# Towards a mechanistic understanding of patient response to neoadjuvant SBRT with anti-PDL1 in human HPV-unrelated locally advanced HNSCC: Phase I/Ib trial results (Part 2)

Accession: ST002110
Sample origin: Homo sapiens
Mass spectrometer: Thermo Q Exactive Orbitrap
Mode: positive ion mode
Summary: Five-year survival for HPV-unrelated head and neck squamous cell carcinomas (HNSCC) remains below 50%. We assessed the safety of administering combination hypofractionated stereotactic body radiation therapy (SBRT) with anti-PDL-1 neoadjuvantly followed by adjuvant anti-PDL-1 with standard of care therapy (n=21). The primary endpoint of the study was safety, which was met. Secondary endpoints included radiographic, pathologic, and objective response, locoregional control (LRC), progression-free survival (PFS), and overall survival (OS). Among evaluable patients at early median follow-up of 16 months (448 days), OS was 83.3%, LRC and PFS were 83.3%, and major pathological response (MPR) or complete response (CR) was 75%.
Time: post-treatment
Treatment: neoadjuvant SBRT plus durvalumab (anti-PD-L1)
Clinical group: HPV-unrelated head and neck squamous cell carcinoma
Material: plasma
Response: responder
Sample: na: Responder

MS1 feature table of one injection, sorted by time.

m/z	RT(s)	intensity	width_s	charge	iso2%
243.099	103	2.3e5	2	-	-
117.959	103	2.3e5	51	-	-
201.073	103	1.7e5	2	-	-
192.138	103	1.2e5	2	-	-
112.520	103	1.2e5	5	-	-
165.983	103	9.5e4	4	-	-
166.991	103	7.1e4	6	-	-
333.201	103	5.7e4	1	-	-
158.154	103	5.3e4	12	-	-
231.084	103	5.2e4	1	-	-
81.520	103	5.1e4	7	-	-
120.081	103	4.6e4	2	-	-
127.972	103	4.4e4	48	-	-
332.004	103	3.9e4	8	-	-
126.091	103	4.6e5	2	-	-
145.979	103	4.1e5	2	-	-
147.977	103	1.7e5	1	-	-
242.034	103	1.4e5	5	-	-
131.962	103	1.3e5	1	-	-
98.961	103	1.3e5	50	-	-
150.996	103	1.3e5	4	-	-
324.217	103	1.2e5	9	-	-
143.118	103	1.2e5	1	-	-
165.031	103	1.0e5	61	-	-
155.070	103	9.6e4	2	-	-
182.962	103	8.9e4	49	-	-
188.978	103	7.8e4	49	-	-
155.994	103	5.8e4	3	-	-
203.994	103	5.4e4	4	-	-
99.014	103	4.6e4	10	-	-
137.060	103	4.0e4	3	-	-
87.044	103	4.0e4	56	-	-
256.175	104	2.4e5	1	-	-
180.159	104	2.4e5	3	-	-
98.014	104	1.4e5	6	-	-
112.967	104	7.7e4	8	-	-
391.284	104	7.5e4	28	-	-
109.101	104	5.4e4	56	-	-
371.020	104	4.5e4	4	-	-
315.079	104	3.8e4	7	-	-
170.060	104	4.6e5	1	-	-
130.065	104	3.4e5	2	-	-
231.120	104	3.0e5	1	-	-
150.128	104	2.8e5	3	-	-
206.095	104	2.7e5	1	-	-
143.073	104	2.6e5	1	-	-
195.113	104	2.2e5	2	-	-
130.086	104	1.9e5	22	-	-
218.978	104	1.8e5	5	-	-
151.097	104	1.6e5	10	-	-
259.014	104	1.4e5	2	-	-
203.091	104	1.3e5	2	-	-
117.057	104	1.2e5	2	-	-
278.035	104	9.3e4	1	-	-
249.005	104	9.0e4	2	-	-
183.101	104	7.8e4	2	-	-
136.112	104	7.6e4	4	-	-
158.082	104	6.5e4	2	-	-
149.988	104	5.6e4	4	-	-
224.988	104	4.8e4	4	-	-
91.054	104	4.8e4	2	-	-
182.012	104	4.5e4	2	-	-
127.967	104	3.8e4	16	-	-
142.986	104	3.4e4	10	-	-
171.149	104	4.0e5	70	-	-
350.040	104	3.9e5	1	-	-
245.099	104	3.8e5	1	-	-
283.014	104	3.7e5	1	-	-
346.034	104	3.7e5	1	-	-
533.937	104	3.1e5	1	-	-
295.129	104	2.5e5	1	-	-
223.117	104	2.3e5	1	-	-
287.008	104	2.3e5	2	-	-
191.029	104	2.2e5	1	-	-
74.096	104	2.1e5	12	-	-
217.107	104	1.8e5	16	-	-
89.060	104	1.7e5	7	-	-
510.862	104	1.5e5	1	-	-
283.037	104	1.5e5	1	-	-
88.112	104	1.4e5	10	-	-
181.988	104	1.3e5	8	-	-
83.068	104	1.2e5	2	-	-
158.117	104	1.2e5	2	-	-
115.075	104	1.2e5	3	-	-
140.068	104	1.1e5	1	-	-
110.522	104	1.1e5	3	-	-
226.038	104	1.1e5	2	-	-
392.003	104	1.1e5	1	-	-
164.092	104	1.1e5	2	-	-
258.055	104	1.0e5	2	-	-
311.096	104	1.0e5	1	-	-
215.128	104	9.9e4	21	-	-
217.029	104	9.6e4	1	-	-
301.140	104	8.5e4	2	-	-
248.004	104	8.2e4	1	-	-
167.070	104	7.2e4	2	-	-
276.979	104	7.1e4	2	-	-
234.133	104	6.6e4	2	-	-
348.014	104	6.3e4	1	-	-
236.998	104	5.5e4	4	-	-
